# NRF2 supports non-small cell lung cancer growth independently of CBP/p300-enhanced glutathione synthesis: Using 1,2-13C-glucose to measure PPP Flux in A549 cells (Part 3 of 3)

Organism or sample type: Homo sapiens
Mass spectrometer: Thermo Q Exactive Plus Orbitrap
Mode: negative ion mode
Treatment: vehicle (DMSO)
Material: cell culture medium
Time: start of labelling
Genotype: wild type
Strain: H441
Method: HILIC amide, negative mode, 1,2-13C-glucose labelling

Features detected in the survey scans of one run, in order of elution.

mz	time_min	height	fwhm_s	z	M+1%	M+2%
116.886	6.07	1.8e5	4	-	-	-
116.924	6.07	1.4e5	4	-	-	-
371.059	6.07	9.6e4	6	-	-	-
116.933	6.07	5.1e5	4	-	-	-
364.562	6.07	1.2e5	2	-	-	-
377.062	6.08	6.7e5	31	1	13	-
95.951	6.08	1.5e5	31	-	-	-
566.097	6.08	1.2e5	6	-	-	-
116.923	6.08	1.8e5	10	-	-	-
511.091	6.09	1.5e5	11	-	-	-
137.026	6.09	1.4e5	18	-	-	-
94.979	6.09	1.4e6	1	-	-	-
116.968	6.09	1.8e5	4	-	-	-
155.063	6.09	1.2e5	4	-	-	-
125.899	6.10	2.3e5	1	-	-	-
99.925	6.10	2.4e5	13	-	-	-
96.968	6.11	1.5e6	9	-	-	-
377.731	6.11	2.2e5	6	-	-	-
125.899	6.11	2.2e5	3	-	-	-
76.969	6.11	1.6e5	6	-	-	-
410.083	6.11	1.2e5	8	-	-	-
134.046	6.12	1.1e6	5	-	-	-
282.545	6.12	2.7e5	10	2	34	-
112.954	6.12	1.4e5	22	-	-	-
154.938	6.12	1.2e5	5	-	-	-
116.886	6.12	1.9e5	3	-	-	-
388.562	6.12	1.7e5	4	-	-	-
169.877	6.13	1.6e5	8	-	-	-
94.979	6.13	1.5e6	4	-	-	-
116.969	6.13	1.4e5	1	-	-	-
288.291	6.13	1.2e5	3	-	-	-
94.979	6.14	1.4e6	1	-	-	-
116.933	6.15	4.9e5	1	-	-	-
377.397	6.15	4.6e5	14	-	-	-
282.796	6.15	2.2e5	5	-	-	-
116.887	6.15	1.8e5	2	-	-	-
172.884	6.15	9.6e4	6	-	-	-
172.965	6.16	1.1e5	5	-	-	-
60.019	6.16	2.5e5	2	-	-	-
376.734	6.16	1.0e5	4	-	-	-
125.899	6.16	2.2e5	4	-	-	-
310.648	6.16	1.2e5	2	-	-	-
96.968	6.17	1.3e6	1	-	-	-
288.041	6.17	2.4e5	1	-	-	-
325.184	6.17	1.3e5	19	-	-	-
226.875	6.17	1.1e5	9	-	-	-
60.031	6.18	1.5e5	4	-	-	-
76.969	6.18	1.5e5	4	-	-	-
250.361	6.18	9.8e4	3	-	-	-
383.066	6.19	3.0e5	15	-	-	-
116.968	6.19	1.8e5	4	-	-	-
155.007	6.19	1.5e5	9	-	-	-
389.063	6.19	1.3e5	2	-	-	-
172.965	6.19	1.2e5	3	-	-	-
114.933	6.19	1.3e6	17	-	-	-
134.046	6.19	1.1e6	3	-	-	-
365.556	6.19	2.8e5	28	-	-	-
155.063	6.19	1.2e5	4	-	-	-
125.899	6.20	2.3e5	3	-	-	-
60.019	6.20	2.0e5	2	-	-	-
371.059	6.20	1.1e5	4	-	-	-
94.979	6.20	1.5e6	3	-	-	-
383.568	6.20	1.8e5	10	-	-	-
61.019	6.20	1.5e5	5	-	-	-
172.949	6.20	1.1e5	10	-	-	-
154.995	6.21	1.5e5	2	-	-	-
60.019	6.22	2.2e5	1	-	-	-
172.884	6.22	1.0e5	6	-	-	-
116.886	6.22	1.8e5	3	-	-	-
60.014	6.23	1.1e5	7	-	-	-
76.969	6.23	1.5e5	5	-	-	-
116.923	6.23	1.9e5	12	-	-	-
114.935	6.24	1.1e6	32	-	-	-
134.046	6.24	9.9e5	2	-	-	-
123.901	6.24	6.1e5	3	-	-	-
60.019	6.24	2.5e5	3	-	-	-
125.899	6.24	2.3e5	2	-	-	-
243.368	6.24	1.9e5	2	-	-	-
273.891	6.24	1.4e5	4	-	-	-
172.965	6.24	1.1e5	3	-	-	-
319.016	6.24	1.1e5	13	-	-	-
116.933	6.24	4.9e5	7	-	-	-
60.031	6.24	1.5e5	2	-	-	-
384.724	6.24	1.3e5	4	-	-	-
383.818	6.26	1.1e5	5	-	-	-
243.033	6.27	4.0e5	3	-	-	-
116.887	6.27	1.6e5	3	-	-	-
154.940	6.27	1.2e5	2	-	-	-
96.969	6.27	1.2e6	2	-	-	-
134.046	6.27	1.0e6	3	-	-	-
365.054	6.27	5.2e5	38	-	-	-
388.813	6.27	1.2e5	3	-	-	-
120.021	6.27	1.7e5	11	-	-	-
386.869	6.27	1.0e5	2	-	-	-
116.968	6.28	1.9e5	3	-	-	-
155.063	6.28	1.3e5	3	-	-	-
94.979	6.28	1.5e6	3	1	3	-
99.924	6.28	2.0e5	2	-	-	-
155.007	6.28	1.5e5	16	-	-	-
172.964	6.28	1.1e5	3	-	-	-
96.968	6.29	1.3e6	2	-	-	-
125.899	6.30	2.5e5	8	-	-	-
384.389	6.30	2.0e5	11	-	-	-
371.058	6.30	1.1e5	2	-	-	-
94.979	6.31	1.4e6	2	-	-	-
123.901	6.31	5.7e5	13	-	-	-
116.886	6.31	1.9e5	3	-	-	-
76.969	6.31	1.7e5	1	-	-	-
61.971	6.31	2.3e5	3	-	-	-
389.063	6.31	9.8e4	2	-	-	-
172.883	6.31	9.7e4	3	-	-	-
154.996	6.31	9.7e4	5	-	-	-
96.968	6.31	1.4e6	7	-	-	-
99.924	6.31	2.2e5	2	-	-	-
134.046	6.33	1.1e6	3	-	-	-
76.969	6.33	1.5e5	2	-	-	-
80.973	6.33	9.8e4	12	-	-	-
116.969	6.34	1.9e5	2	-	-	-
226.876	6.34	1.0e5	9	-	-	-
173.031	6.34	9.8e4	2	-	-	-
99.924	6.34	2.3e5	5	-	-	-
172.965	6.35	1.2e5	5	-	-	-
154.940	6.35	1.1e5	2	-	-	-
217.011	6.36	1.8e5	22	-	-	-
155.063	6.37	1.4e5	6	-	-	-
61.019	6.37	1.2e5	1	-	-	-
173.030	6.37	1.0e5	3	-	-	-
134.046	6.38	1.2e6	2	-	-	-
125.899	6.38	2.0e5	2	-	-	-
172.965	6.38	1.3e5	10	-	-	-
155.007	6.39	1.5e5	23	-	-	-
161.913	6.40	1.3e5	4	-	-	-
116.886	6.40	1.9e5	3	-	-	-
210.900	6.40	1.7e5	79	-	-	-
172.883	6.40	1.1e5	3	-	-	-
94.979	6.41	1.5e6	2	-	-	-
172.966	6.41	1.1e5	3	-	-	-
125.899	6.42	1.8e5	2	-	-	-
137.026	6.42	1.0e5	6	-	-	-
376.734	6.42	1.0e5	10	-	-	-
155.063	6.42	1.3e5	5	-	-	-
199.097	6.42	1.0e5	11	-	-	-
252.924	6.42	9.7e4	35	-	-	-
169.876	6.43	1.2e5	11	-	-	-
96.968	6.43	1.3e6	3	-	-	-
328.047	6.44	1.1e5	31	-	-	-
154.940	6.44	1.1e5	2	-	-	-
96.968	6.46	1.3e6	2	-	-	-
116.968	6.46	1.9e5	5	-	-	-
388.562	6.46	1.2e5	8	-	-	-
173.030	6.46	1.0e5	5	-	-	-
134.046	6.47	1.2e6	3	-	-	-
125.899	6.47	1.8e5	2	-	-	-
116.923	6.47	1.8e5	6	-	-	-
142.016	6.47	2.0e5	5	-	-	-
125.899	6.47	1.8e5	4	-	-	-
99.925	6.48	2.3e5	9	-	-	-
172.884	6.48	1.0e5	3	-	-	-
116.886	6.49	1.8e5	3	-	-	-
154.938	6.49	1.3e5	3	-	-	-
155.946	6.50	2.5e5	47	-	-	-
76.969	6.50	2.0e5	10	-	-	-
288.291	6.50	1.1e5	2	-	-	-
134.046	6.50	1.1e6	3	-	-	-
116.968	6.51	1.8e5	4	-	-	-
155.063	6.51	1.3e5	4	-	-	-
173.031	6.51	9.7e4	4	-	-	-
62.003	6.52	2.1e5	4	-	-	-
60.031	6.52	1.5e5	4	-	-	-
125.899	6.52	2.0e5	2	-	-	-
172.965	6.53	1.2e5	9	-	-	-
134.046	6.55	1.1e6	3	-	-	-
116.886	6.55	1.9e5	3	-	-	-
94.979	6.55	1.5e6	4	1	3	-
172.965	6.56	1.2e5	5	-	-	-
217.011	6.56	1.9e5	10	-	-	-
125.899	6.56	1.8e5	3	-	-	-
116.923	6.56	1.8e5	10	-	-	-
250.361	6.56	9.8e4	9	-	-	-
94.979	6.57	1.6e6	3	-	-	-
137.026	6.57	1.2e5	7	-	-	-
116.968	6.57	2.0e5	5	-	-	-
173.031	6.57	1.1e5	5	-	-	-
362.399	6.57	9.6e4	11	-	-	-
96.968	6.58	1.2e6	3	-	-	-
116.923	6.58	1.9e5	5	-	-	-
76.969	6.58	1.8e5	3	-	-	-
134.046	6.58	1.2e6	2	-	-	-
388.813	6.58	1.2e5	5	-	-	-
157.050	6.59	2.3e5	78	-	-	-
155.007	6.59	1.5e5	17	-	-	-
99.925	6.59	2.7e5	11	-	-	-
125.899	6.59	1.9e5	3	-	-	-
116.888	6.60	1.4e5	3	-	-	-
172.965	6.60	1.2e5	3	-	-	-
155.063	6.61	1.3e5	5	-	-	-
376.734	6.61	1.1e5	4	-	-	-
94.979	6.61	1.5e6	1	-	-	-
123.901	6.61	6.0e5	31	-	-	-
137.026	6.61	1.0e5	1	-	-	-
